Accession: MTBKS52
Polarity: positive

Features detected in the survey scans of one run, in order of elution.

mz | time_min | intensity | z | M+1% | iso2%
1185.233 | 4.05 | 3.5e1 | - | - | -
310.041 | 4.05 | 2.0e1 | - | - | -
567.851 | 4.06 | 3.1e1 | - | - | -
1153.291 | 4.06 | 1.6e1 | - | - | -
603.120 | 4.06 | 1.5e1 | - | - | -
102.089 | 4.06 | 5.1e0 | - | - | -
959.130 | 4.08 | 2.2e1 | - | - | -
111.980 | 4.08 | 1.2e1 | - | - | -
159.968 | 4.08 | 9.6e0 | - | - | -
478.571 | 4.08 | 2.3e1 | - | - | -
612.178 | 4.09 | 3.4e1 | - | - | -
171.992 | 4.09 | 7.3e0 | - | - | -
581.160 | 4.10 | 2.6e1 | - | - | -
447.102 | 4.12 | 2.4e1 | - | - | -
112.014 | 4.13 | 8.2e0 | - | - | -
154.995 | 4.14 | 1.2e1 | - | - | -
529.140 | 4.14 | 8.1e0 | - | - | -
1184.243 | 4.15 | 1.8e1 | - | - | -
621.078 | 4.15 | 8.5e0 | - | - | -
100.509 | 4.15 | 7.1e0 | - | - | -
619.076 | 4.16 | 2.9e1 | - | - | -
186.961 | 4.16 | 2.5e1 | - | - | -
445.114 | 4.16 | 1.8e1 | - | - | -
618.565 | 4.16 | 1.4e1 | - | - | -
593.628 | 4.16 | 1.3e1 | - | - | -
331.554 | 4.16 | 1.0e1 | - | - | -
111.985 | 4.17 | 9.1e0 | - | - | -
582.166 | 4.17 | 5.1e0 | - | - | -
181.052 | 4.19 | 2.7e1 | - | - | -
169.980 | 4.19 | 6.8e0 | - | - | -
558.257 | 4.19 | 1.3e1 | - | - | -
577.142 | 4.19 | 8.1e0 | - | - | -
159.105 | 4.20 | 2.5e1 | - | - | -
110.022 | 4.20 | 9.0e0 | - | - | -
581.143 | 4.21 | 1.2e1 | - | - | -
128.956 | 4.23 | 4.0e1 | - | - | -
476.312 | 4.23 | 1.5e1 | - | - | -
141.963 | 4.25 | 3.2e1 | - | - | -
548.223 | 4.25 | 5.1e0 | - | - | -
111.989 | 4.27 | 1.6e1 | - | - | -
651.091 | 4.28 | 3.5e1 | - | - | -
529.049 | 4.28 | 2.8e1 | - | - | -
1837.399 | 4.28 | 2.5e1 | - | - | -
528.028 | 4.29 | 8.9e0 | - | - | -
531.064 | 4.29 | 8.1e0 | - | - | -
694.099 | 4.30 | 1.6e1 | - | - | -
599.723 | 4.30 | 8.3e0 | - | - | -
111.019 | 4.32 | 2.9e1 | - | - | -
110.016 | 4.32 | 1.0e1 | - | - | -
112.016 | 4.34 | 1.5e1 | - | - | -
117.941 | 4.34 | 8.2e0 | - | - | -
114.973 | 4.34 | 8.1e0 | - | - | -
110.020 | 4.35 | 1.1e1 | - | - | -
611.153 | 4.36 | 2.2e1 | - | - | -
169.987 | 4.36 | 1.0e1 | - | - | -
577.160 | 4.37 | 1.8e1 | - | - | -
105.033 | 4.38 | 2.6e1 | - | - | -
102.095 | 4.38 | 8.1e0 | - | - | -
111.520 | 4.39 | 4.1e0 | - | - | -
100.506 | 4.41 | 5.1e0 | - | - | -
841.133 | 4.41 | 3.9e1 | - | - | -
642.186 | 4.41 | 6.1e0 | - | - | -
521.354 | 4.41 | 3.7e0 | - | - | -
657.168 | 4.42 | 1.8e1 | - | - | -
665.087 | 4.42 | 1.2e1 | - | - | -
219.103 | 4.43 | 3.2e1 | - | - | -
143.964 | 4.46 | 7.1e0 | - | - | -
186.961 | 4.46 | 2.5e1 | - | - | -
114.970 | 4.46 | 9.1e0 | - | - | -
171.994 | 4.46 | 5.9e0 | - | - | -
158.007 | 4.47 | 1.5e1 | - | - | -
496.222 | 4.49 | 2.6e1 | - | - | -
159.965 | 4.49 | 8.2e0 | - | - | -
145.940 | 4.52 | 1.4e1 | - | - | -
112.968 | 4.52 | 1.2e1 | - | - | -
566.150 | 4.52 | 9.2e0 | - | - | -
597.201 | 4.52 | 1.5e1 | - | - | -
627.176 | 4.53 | 1.7e1 | - | - | -
594.149 | 4.54 | 1.3e1 | - | - | -
141.961 | 4.55 | 3.7e1 | - | - | -
279.178 | 4.55 | 3.7e1 | - | - | -
114.979 | 4.55 | 1.0e1 | - | - | -
415.108 | 4.55 | 9.1e0 | - | - | -
158.004 | 4.56 | 1.8e1 | - | - | -
755.200 | 4.57 | 2.4e1 | - | - | -
182.991 | 4.57 | 9.1e0 | - | - | -
756.188 | 4.57 | 2.4e1 | - | - | -
186.962 | 4.58 | 3.2e1 | - | - | -
111.987 | 4.58 | 1.3e1 | - | - | -
578.173 | 4.58 | 1.1e1 | - | - | -
171.993 | 4.58 | 9.0e0 | - | - | -
582.164 | 4.61 | 3.2e1 | - | - | -
169.979 | 4.61 | 1.1e1 | - | - | -
186.957 | 4.63 | 2.4e1 | - | - | -
130.008 | 4.63 | 7.1e0 | - | - | -
117.928 | 4.64 | 5.2e0 | - | - | -
137.065 | 4.65 | 2.6e1 | - | - | -
596.179 | 4.65 | 1.8e1 | - | - | -
566.270 | 4.65 | 1.5e1 | - | - | -
342.142 | 4.65 | 1.4e1 | - | - | -
117.961 | 4.65 | 8.1e0 | - | - | -
577.155 | 4.67 | 3.3e1 | - | - | -
145.939 | 4.68 | 9.1e0 | - | - | -
165.056 | 4.68 | 2.3e1 | - | - | -
114.975 | 4.68 | 1.2e1 | - | - | -
171.995 | 4.69 | 9.1e0 | - | - | -
115.963 | 4.70 | 1.0e1 | - | - | -
112.018 | 4.71 | 2.0e1 | - | - | -
128.957 | 4.73 | 3.6e1 | - | - | -
448.111 | 4.73 | 3.1e1 | - | - | -
149.946 | 4.73 | 5.1e0 | - | - | -
655.193 | 4.74 | 3.9e1 | - | - | -
625.193 | 4.75 | 2.1e1 | - | - | -
159.968 | 4.75 | 9.1e0 | - | - | -
158.000 | 4.78 | 1.2e1 | - | - | -
115.968 | 4.79 | 1.5e1 | - | - | -
128.958 | 4.80 | 3.9e1 | - | - | -
578.159 | 4.80 | 1.5e1 | - | - | -
159.969 | 4.82 | 1.4e1 | - | - | -
375.012 | 4.83 | 3.1e1 | - | - | -
624.278 | 4.85 | 2.6e1 | - | - | -
429.075 | 4.85 | 2.2e1 | - | - | -
624.293 | 4.85 | 2.9e1 | - | - | -
149.955 | 4.85 | 4.1e0 | - | - | -
1594.355 | 4.87 | 2.8e1 | - | - | -
797.673 | 4.88 | 2.1e1 | - | - | -
809.169 | 4.88 | 1.5e1 | - | - | -
145.932 | 4.90 | 9.4e0 | - | - | -
641.191 | 4.90 | 1.0e1 | - | - | -
126.963 | 4.92 | 1.0e1 | - | - | -
207.067 | 4.93 | 2.1e1 | - | - | -
171.999 | 4.94 | 1.2e1 | - | - | -
186.961 | 4.95 | 3.9e1 | - | - | -
624.274 | 4.95 | 1.9e1 | - | - | -
568.185 | 4.95 | 1.7e1 | - | - | -
110.021 | 4.95 | 1.1e1 | - | - | -
580.175 | 4.96 | 2.1e1 | - | - | -
111.990 | 4.96 | 1.2e1 | - | - | -
690.218 | 4.97 | 7.6e0 | - | - | -
671.196 | 4.99 | 3.0e1 | - | - | -
111.520 | 5.01 | 6.1e0 | - | - | -
510.244 | 5.01 | 1.8e1 | - | - | -
155.001 | 5.01 | 1.5e1 | - | - | -
672.208 | 5.01 | 8.1e0 | 1 | 50 | -
209.156 | 5.02 | 2.2e1 | - | - | -
565.159 | 5.02 | 2.2e1 | - | - | -
569.317 | 5.03 | 1.2e1 | - | - | -
159.963 | 5.05 | 1.4e1 | - | - | -
787.182 | 5.05 | 5.8e0 | - | - | -
142.963 | 5.05 | 5.1e0 | - | - | -
131.083 | 5.06 | 5.1e0 | - | - | -
579.158 | 5.08 | 2.6e1 | - | - | -
115.968 | 5.08 | 1.4e1 | - | - | -
130.009 | 5.08 | 1.1e1 | - | - | -
126.966 | 5.08 | 6.1e0 | - | - | -
627.204 | 5.10 | 1.9e1 | - | - | -
169.980 | 5.10 | 1.6e1 | - | - | -
757.182 | 5.10 | 3.0e0 | - | - | -
110.022 | 5.11 | 1.3e1 | - | - | -
191.145 | 5.12 | 2.8e1 | - | - | -
186.958 | 5.12 | 2.8e1 | - | - | -
158.001 | 5.12 | 1.5e1 | - | - | -
800.194 | 5.15 | 5.1e0 | - | - | -
130.009 | 5.16 | 1.2e1 | - | - | -
139.990 | 5.16 | 8.1e0 | - | - | -
171.992 | 5.18 | 1.2e1 | - | - | -
111.985 | 5.18 | 1.5e1 | - | - | -
186.962 | 5.19 | 3.4e1 | - | - | -
115.964 | 5.21 | 1.1e1 | - | - | -
551.268 | 5.22 | 1.7e1 | - | - | -
139.972 | 5.24 | 6.1e0 | - | - | -
241.888 | 5.24 | 5.1e0 | - | - | -
100.510 | 5.25 | 1.4e1 | - | - | -
829.197 | 5.28 | 3.1e1 | 1 | 42 | -
115.967 | 5.28 | 1.0e1 | - | - | -
102.090 | 5.29 | 5.2e0 | - | - | -
633.091 | 5.29 | 3.0e1 | - | - | -
1530.295 | 5.29 | 2.7e1 | - | - | -
867.275 | 5.29 | 8.5e0 | - | - | -
525.130 | 5.30 | 3.4e1 | - | - | -
546.056 | 5.30 | 1.5e1 | - | - | -
169.991 | 5.31 | 9.1e0 | - | - | -
1008.167 | 5.32 | 2.6e1 | - | - | -
718.212 | 5.32 | 5.1e0 | - | - | -
846.212 | 5.34 | 2.5e1 | - | - | -
507.121 | 5.34 | 1.2e1 | - | - | -
603.099 | 5.34 | 6.1e0 | - | - | -
154.992 | 5.34 | 1.1e1 | - | - | -
130.009 | 5.35 | 7.1e0 | - | - | -
159.964 | 5.36 | 1.4e1 | - | - | -
114.974 | 5.36 | 9.8e0 | - | - | -
155.003 | 5.36 | 8.1e0 | - | - | -
100.509 | 5.38 | 1.2e1 | - | - | -
520.239 | 5.39 | 3.8e1 | - | - | -
169.980 | 5.40 | 1.5e1 | - | - | -
184.978 | 5.40 | 7.1e0 | - | - | -
186.959 | 5.43 | 3.0e1 | - | - | -
159.959 | 5.43 | 9.1e0 | - | - | -
662.218 | 5.43 | 3.0e0 | - | - | -
643.184 | 5.44 | 6.0e0 | - | - | -
156.975 | 5.45 | 7.9e0 | - | - | -
102.089 | 5.45 | 5.1e0 | - | - | -
131.972 | 5.45 | 5.1e0 | - | - | -
154.981 | 5.45 | 6.8e0 | - | - | -
171.997 | 5.50 | 1.3e1 | - | - | -
100.013 | 5.50 | 3.0e0 | - | - | -
479.134 | 5.50 | 9.6e0 | - | - | -
117.968 | 5.50 | 7.1e0 | - | - | -
175.151 | 5.50 | 7.1e0 | - | - | -
496.146 | 5.50 | 4.1e0 | - | - | -
112.017 | 5.51 | 2.1e1 | - | - | -
963.296 | 5.51 | 1.0e1 | - | - | -
131.967 | 5.51 | 7.1e0 | - | - | -
165.984 | 5.51 | 3.0e0 | - | - | -
772.233 | 5.52 | 2.1e1 | - | - | -
143.960 | 5.52 | 8.1e0 | - | - | -
712.198 | 5.53 | 8.1e0 | - | - | -
129.953 | 5.53 | 5.0e0 | - | - | -
102.016 | 5.54 | 5.1e0 | - | - | -
142.966 | 5.55 | 4.1e0 | - | - | -
715.189 | 5.56 | 1.6e1 | - | - | -
184.975 | 5.56 | 1.3e1 | - | - | -
804.284 | 5.57 | 4.1e0 | - | - | -
463.204 | 5.58 | 9.1e0 | - | - | -
100.509 | 5.59 | 1.0e1 | - | - | -
102.093 | 5.60 | 7.1e0 | - | - | -
111.986 | 5.61 | 1.4e1 | - | - | -
113.017 | 5.61 | 6.1e0 | - | - | -
565.149 | 5.61 | 4.1e0 | - | - | -
141.959 | 5.61 | 3.6e1 | - | - | -
681.207 | 5.61 | 9.1e0 | - | - | -
114.977 | 5.61 | 9.1e0 | - | - | -
209.090 | 5.61 | 6.1e0 | - | - | -
141.963 | 5.62 | 3.8e1 | - | - | -
159.965 | 5.65 | 1.3e1 | - | - | -
319.080 | 5.67 | 3.5e1 | - | - | -
102.010 | 5.67 | 9.5e0 | - | - | -
145.934 | 5.67 | 1.2e1 | - | - | -
158.006 | 5.68 | 2.2e1 | - | - | -
115.964 | 5.68 | 1.2e1 | - | - | -
110.020 | 5.70 | 2.0e1 | - | - | -
111.516 | 5.71 | 8.0e0 | - | - | -
102.035 | 5.72 | 4.1e0 | - | - | -
207.164 | 5.72 | 6.1e0 | - | - | -
491.085 | 5.72 | 5.1e0 | - | - | -
390.186 | 5.72 | 4.1e0 | - | - | -
112.018 | 5.73 | 2.6e1 | - | - | -
114.971 | 5.74 | 9.1e0 | - | - | -
285.167 | 5.74 | 5.6e0 | - | - | -
774.233 | 5.74 | 5.1e0 | - | - | -
182.985 | 5.75 | 9.1e0 | - | - | -
655.183 | 5.75 | 8.1e0 | - | - | -
492.144 | 5.76 | 7.1e0 | - | - | -
102.086 | 5.77 | 5.1e0 | - | - | -
127.971 | 5.77 | 4.1e0 | - | - | -
434.087 | 5.77 | 3.0e0 | - | - | -
130.007 | 5.78 | 8.1e0 | - | - | -
186.959 | 5.78 | 3.4e1 | - | - | -
111.984 | 5.78 | 2.0e1 | - | - | -
115.973 | 5.78 | 1.1e1 | - | - | -
102.511 | 5.81 | 4.1e0 | - | - | -
275.896 | 5.82 | 6.1e0 | - | - | -
158.004 | 5.83 | 1.5e1 | - | - | -
186.962 | 5.83 | 3.7e1 | - | - | -
143.959 | 5.83 | 1.1e1 | - | - | -
112.958 | 5.83 | 9.1e0 | - | - | -
227.029 | 5.86 | 1.7e1 | - | - | -
827.277 | 5.86 | 4.1e0 | - | - | -
155.989 | 5.86 | 4.1e0 | - | - | -
100.511 | 5.88 | 1.3e1 | - | - | -
139.042 | 5.89 | 2.2e1 | - | - | -
1047.363 | 5.89 | 5.1e0 | - | - | -
151.950 | 5.89 | 7.1e0 | - | - | -
1027.391 | 5.90 | 6.1e0 | - | - | -
171.999 | 5.91 | 1.6e1 | - | - | -
100.509 | 5.93 | 1.1e1 | - | - | -
186.959 | 5.94 | 3.8e1 | - | - | -
171.992 | 5.95 | 1.4e1 | - | - | -
112.961 | 5.95 | 9.1e0 | - | - | -
1137.636 | 5.96 | 6.1e0 | - | - | -
158.007 | 5.97 | 1.2e1 | - | - | -
745.201 | 5.99 | 1.9e1 | - | - | -
149.954 | 6.00 | 8.1e0 | - | - | -
130.012 | 6.00 | 8.1e0 | - | - | -
111.521 | 6.01 | 1.1e1 | - | - | -
149.957 | 6.01 | 9.1e0 | - | - | -
112.520 | 6.01 | 5.1e0 | - | - | -
110.022 | 6.02 | 1.6e1 | - | - | -
159.969 | 6.03 | 1.6e1 | - | - | -
303.893 | 6.03 | 9.1e0 | - | - | -
171.999 | 6.05 | 1.1e1 | - | - | -
100.508 | 6.05 | 9.1e0 | - | - | -
1704.967 | 6.05 | 8.1e0 | - | - | -
1466.938 | 6.05 | 5.1e0 | - | - | -
659.195 | 6.07 | 3.4e1 | - | - | -
111.984 | 6.08 | 1.9e1 | - | - | -
126.957 | 6.08 | 6.1e0 | - | - | -
102.097 | 6.08 | 3.0e0 | - | - | -
117.934 | 6.10 | 1.0e1 | - | - | -
114.975 | 6.11 | 1.0e1 | - | - | -
117.960 | 6.11 | 6.0e0 | - | - | -
112.959 | 6.11 | 1.3e1 | - | - | -
113.013 | 6.11 | 5.1e0 | - | - | -
130.015 | 6.14 | 1.0e1 | - | - | -
156.970 | 6.16 | 1.2e1 | - | - | -
115.971 | 6.17 | 1.5e1 | - | - | -
111.520 | 6.17 | 9.1e0 | - | - | -
241.889 | 6.19 | 9.1e0 | - | - | -
171.996 | 6.20 | 1.1e1 | - | - | -
126.952 | 6.21 | 5.1e0 | - | - | -
158.004 | 6.22 | 1.9e1 | - | - | -
102.097 | 6.22 | 7.1e0 | - | - | -
117.950 | 6.22 | 9.7e0 | - | - | -
343.313 | 6.22 | 6.1e0 | - | - | -
145.932 | 6.23 | 1.8e1 | - | - | -
110.018 | 6.25 | 2.1e1 | - | - | -
115.966 | 6.26 | 1.8e1 | - | - | -
112.968 | 6.26 | 1.2e1 | - | - | -
391.302 | 6.26 | 5.1e0 | - | - | -
112.017 | 6.27 | 2.9e1 | - | - | -
100.511 | 6.28 | 1.4e1 | - | - | -
159.964 | 6.29 | 1.1e1 | - | - | -
182.978 | 6.29 | 6.5e0 | - | - | -
112.961 | 6.30 | 1.2e1 | - | - | -
114.970 | 6.30 | 8.1e0 | - | - | -
431.136 | 6.30 | 8.1e0 | - | - | -
171.142 | 6.30 | 6.1e0 | - | - | -
117.944 | 6.31 | 1.1e1 | - | - | -
125.958 | 6.31 | 5.1e0 | - | - | -
481.324 | 6.32 | 1.7e1 | - | - | -
110.021 | 6.34 | 2.2e1 | - | - | -
111.981 | 6.35 | 1.9e1 | - | - | -
1123.164 | 6.37 | 3.0e0 | - | - | -
281.233 | 6.38 | 8.5e0 | - | - | -
102.014 | 6.38 | 8.1e0 | - | - | -
115.964 | 6.39 | 1.3e1 | - | - | -
112.958 | 6.40 | 1.0e1 | - | - | -
108.958 | 6.40 | 3.0e0 | - | - | -
111.985 | 6.41 | 2.5e1 | - | - | -
547.286 | 6.41 | 2.3e1 | - | - | -
100.509 | 6.41 | 1.5e1 | - | - | -
139.983 | 6.44 | 1.6e1 | - | - | -
139.033 | 6.44 | 5.1e0 | - | - | -
325.107 | 6.44 | 5.1e0 | - | - | -
143.965 | 6.45 | 9.1e0 | - | - | -
154.994 | 6.47 | 1.8e1 | - | - | -
114.968 | 6.47 | 9.1e0 | - | - | -
1123.142 | 6.48 | 5.1e0 | - | - | -
116.977 | 6.48 | 3.0e0 | - | - | -
149.034 | 6.48 | 3.0e0 | - | - | -
169.980 | 6.49 | 2.4e1 | - | - | -
155.980 | 6.49 | 5.6e0 | - | - | -
110.019 | 6.49 | 2.3e1 | - | - | -
112.954 | 6.50 | 1.0e1 | - | - | -
185.989 | 6.50 | 3.0e0 | - | - | -
148.966 | 6.50 | 3.0e0 | - | - | -
805.336 | 6.51 | 4.1e0 | - | - | -
114.974 | 6.52 | 1.2e1 | - | - | -
157.036 | 6.52 | 3.0e0 | - | - | -
112.019 | 6.53 | 3.4e1 | - | - | -
159.968 | 6.53 | 1.3e1 | - | - | -
102.013 | 6.53 | 5.8e0 | - | - | -
100.512 | 6.54 | 1.2e1 | - | - | -
223.984 | 6.54 | 5.1e0 | - | - | -
149.948 | 6.55 | 7.1e0 | - | - | -
1007.355 | 6.55 | 2.0e0 | - | - | -
303.892 | 6.56 | 8.1e0 | - | - | -
117.962 | 6.56 | 5.1e0 | - | - | -
143.042 | 6.57 | 7.1e0 | - | - | -
137.961 | 6.57 | 4.3e0 | - | - | -
100.014 | 6.58 | 5.1e0 | - | - | -
149.021 | 6.58 | 5.1e0 | - | - | -
117.937 | 6.59 | 6.1e0 | - | - | -
140.988 | 6.59 | 6.1e0 | - | - | -
158.004 | 6.60 | 1.6e1 | - | - | -
315.233 | 6.60 | 9.1e0 | - | - | -
126.961 | 6.60 | 7.1e0 | - | - | -
124.956 | 6.60 | 4.1e0 | - | - | -
102.092 | 6.61 | 8.1e0 | - | - | -
313.904 | 6.61 | 4.1e0 | - | - | -
100.508 | 6.62 | 1.2e1 | - | - | -
115.109 | 6.62 | 2.0e0 | - | - | -
159.969 | 6.64 | 1.5e1 | - | - | -
156.976 | 6.64 | 1.3e1 | - | - | -
149.039 | 6.64 | 2.0e0 | - | - | -
130.011 | 6.65 | 1.2e1 | - | - | -
137.989 | 6.65 | 5.8e0 | - | - | -
111.987 | 6.65 | 2.4e1 | - | - | -
102.014 | 6.65 | 9.5e0 | - | - | -
223.993 | 6.66 | 4.1e0 | - | - | -
129.961 | 6.66 | 4.1e0 | - | - | -
113.016 | 6.68 | 7.0e0 | - | - | -
127.956 | 6.68 | 2.0e0 | - | - | -
171.996 | 6.70 | 1.7e1 | - | - | -
112.963 | 6.70 | 1.6e1 | - | - | -
102.097 | 6.70 | 5.2e0 | - | - | -
1109.415 | 6.70 | 2.0e0 | - | - | -
114.977 | 6.71 | 1.1e1 | - | - | -
140.993 | 6.71 | 7.9e0 | - | - | -
169.984 | 6.71 | 1.5e1 | - | - | -
